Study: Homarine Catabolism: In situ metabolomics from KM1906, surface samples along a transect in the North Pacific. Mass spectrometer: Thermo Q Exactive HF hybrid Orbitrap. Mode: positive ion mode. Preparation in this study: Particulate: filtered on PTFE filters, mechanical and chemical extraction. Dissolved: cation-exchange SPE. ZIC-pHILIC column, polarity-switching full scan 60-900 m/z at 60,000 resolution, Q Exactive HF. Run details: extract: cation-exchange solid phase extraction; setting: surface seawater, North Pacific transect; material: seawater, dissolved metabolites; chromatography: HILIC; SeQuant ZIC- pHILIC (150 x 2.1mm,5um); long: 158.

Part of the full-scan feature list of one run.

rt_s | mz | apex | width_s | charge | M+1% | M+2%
1119 | 125.108 | 1.6e4 | 6 | - | - | -
1120 | 96.056 | 5.0e4 | 21 | - | - | -
1120 | 120.056 | 4.2e4 | 13 | - | - | -
1120 | 85.052 | 4.1e4 | 13 | - | - | -
1120 | 97.051 | 2.9e4 | 6 | - | - | -
1120 | 137.057 | 2.7e4 | 7 | - | - | -
1120 | 108.045 | 2.5e4 | 13 | - | - | -
1120 | 159.023 | 2.4e4 | 14 | - | - | -
1120 | 265.178 | 2.1e4 | 28 | - | - | -
1120 | 113.046 | 1.9e4 | 12 | - | - | -
1120 | 70.041 | 1.8e4 | 22 | - | - | -
1120 | 136.076 | 1.7e4 | 108 | - | - | -
1121 | 474.894 | 5.3e4 | 177 | - | - | -
1121 | 175.119 | 5.1e4 | 35 | - | - | -
1121 | 123.056 | 2.8e4 | 20 | - | - | -
1121 | 107.061 | 2.0e4 | 18 | - | - | -
1121 | 112.087 | 2.0e4 | 50 | - | - | -
1121 | 109.077 | 1.8e4 | 27 | - | - | -
1122 | 117.103 | 2.2e4 | 44 | - | - | -
1122 | 124.041 | 2.0e4 | 26 | - | - | -
1123 | 151.097 | 1.8e4 | 44 | - | - | -
1123 | 227.258 | 1.8e4 | 20 | - | - | -
1123 | 236.898 | 1.5e4 | 47 | - | - | -
1124 | 166.065 | 1.9e4 | 86 | - | - | -
1124 | 127.087 | 1.7e4 | 36 | - | - | -
1125 | 261.144 | 1.7e4 | 30 | - | - | -
1126 | 222.950 | 1.5e4 | 14 | - | - | -
1127 | 156.991 | 2.3e4 | 96 | - | - | -
1127 | 191.128 | 1.5e4 | 21 | - | - | -
1128 | 99.067 | 1.9e4 | 30 | - | - | -
1128 | 381.881 | 1.8e4 | 50 | - | - | -
1128 | 420.333 | 1.6e4 | 57 | - | - | -
1128 | 213.278 | 1.6e4 | 162 | - | - | -
1128 | 150.092 | 1.5e4 | 32 | - | - | -
1128 | 111.067 | 6.0e4 | 288 | - | - | -
1128 | 457.880 | 2.4e4 | 66 | - | - | -
1128 | 340.883 | 2.0e4 | 39 | - | - | -
1128 | 195.088 | 1.6e4 | 52 | - | - | -
1128 | 300.929 | 1.5e4 | 5 | - | - | -
1129 | 75.094 | 1.5e4 | 25 | - | - | -
1130 | 240.143 | 1.7e4 | 108 | - | - | -
1130 | 100.051 | 1.7e4 | 95 | - | - | -
1130 | 298.903 | 1.6e4 | 43 | - | - | -
1132 | 335.979 | 2.1e4 | 237 | - | - | -
1132 | 456.883 | 1.9e4 | 81 | - | - | -
1133 | 390.965 | 2.0e4 | 91 | - | - | -
1133 | 227.260 | 1.8e4 | 40 | - | - | -
1134 | 156.077 | 1.7e4 | 36 | - | - | -
1135 | 128.082 | 1.9e4 | 31 | - | - | -
1135 | 440.907 | 1.8e4 | 58 | - | - | -
1135 | 211.170 | 1.5e4 | 12 | - | - | -
1135 | 412.889 | 1.5e4 | 13 | - | - | -
1136 | 294.973 | 2.0e4 | 122 | - | - | -
1136 | 279.903 | 1.8e4 | 8 | - | - | -
1136 | 316.189 | 1.7e4 | 37 | - | - | -
1137 | 143.011 | 1.8e4 | 67 | - | - | -
1138 | 473.898 | 1.5e4 | 32 | - | - | -
1139 | 169.086 | 1.8e4 | 83 | - | - | -
1140 | 195.088 | 1.6e4 | 15 | - | - | -
1141 | 382.877 | 4.8e4 | 188 | - | - | -
1141 | 164.921 | 3.9e4 | 236 | - | - | -
1141 | 552.872 | 1.7e4 | 78 | - | - | -
1141 | 453.881 | 1.5e4 | 30 | - | - | -
1142 | 322.911 | 7.3e4 | 204 | - | - | -
1142 | 124.042 | 2.3e4 | 23 | - | - | -
1142 | 447.348 | 1.5e4 | 22 | - | - | -
1142 | 322.868 | 1.6e4 | 27 | - | - | -
1142 | 477.869 | 1.5e4 | 32 | - | - | -
1143 | 328.834 | 1.8e4 | 11 | - | - | -
1145 | 123.081 | 1.8e4 | 35 | - | - | -
1145 | 280.984 | 1.6e4 | 48 | - | - | -
1145 | 140.107 | 1.5e4 | 9 | - | - | -
1146 | 251.985 | 1.5e4 | 68 | - | - | -
1147 | 475.894 | 2.1e4 | 18 | - | - | -
1148 | 171.960 | 1.8e4 | 26 | - | - | -
1151 | 124.042 | 2.2e4 | 23 | - | - | -
1151 | 180.940 | 1.7e4 | 14 | - | - | -
1151 | 93.041 | 1.6e4 | 27 | - | - | -
1151 | 100.025 | 1.6e4 | 4 | - | - | -
1152 | 422.870 | 4.7e4 | 237 | - | - | -
1152 | 214.906 | 1.5e4 | 12 | - | - | -
1154 | 207.018 | 2.2e4 | 109 | - | - | -
1155 | 323.910 | 1.7e4 | 37 | - | - | -
1155 | 210.930 | 1.5e4 | 62 | - | - | -
1156 | 478.866 | 4.1e4 | 180 | - | - | -
1157 | 395.920 | 3.2e4 | 99 | - | - | -
1157 | 304.900 | 2.7e4 | 100 | - | - | -
1157 | 228.105 | 1.8e4 | 99 | - | - | -
1157 | 101.080 | 1.6e4 | 54 | - | - | -
1158 | 362.929 | 1.8e4 | 98 | - | - | -
1158 | 109.065 | 1.6e4 | 20 | - | - | -
1159 | 298.903 | 1.8e4 | 40 | - | - | -
1160 | 279.159 | 6.3e4 | 720 | - | - | -
1161 | 402.885 | 3.2e4 | 32 | - | - | -
1161 | 129.091 | 1.7e4 | 93 | - | - | -
1163 | 125.038 | 3.1e4 | 243 | - | - | -
1163 | 108.045 | 1.7e4 | 21 | - | - | -
1163 | 106.066 | 1.6e4 | 23 | - | - | -
1164 | 150.092 | 1.6e4 | 10 | - | - | -
1164 | 111.040 | 1.6e4 | 10 | - | - | -
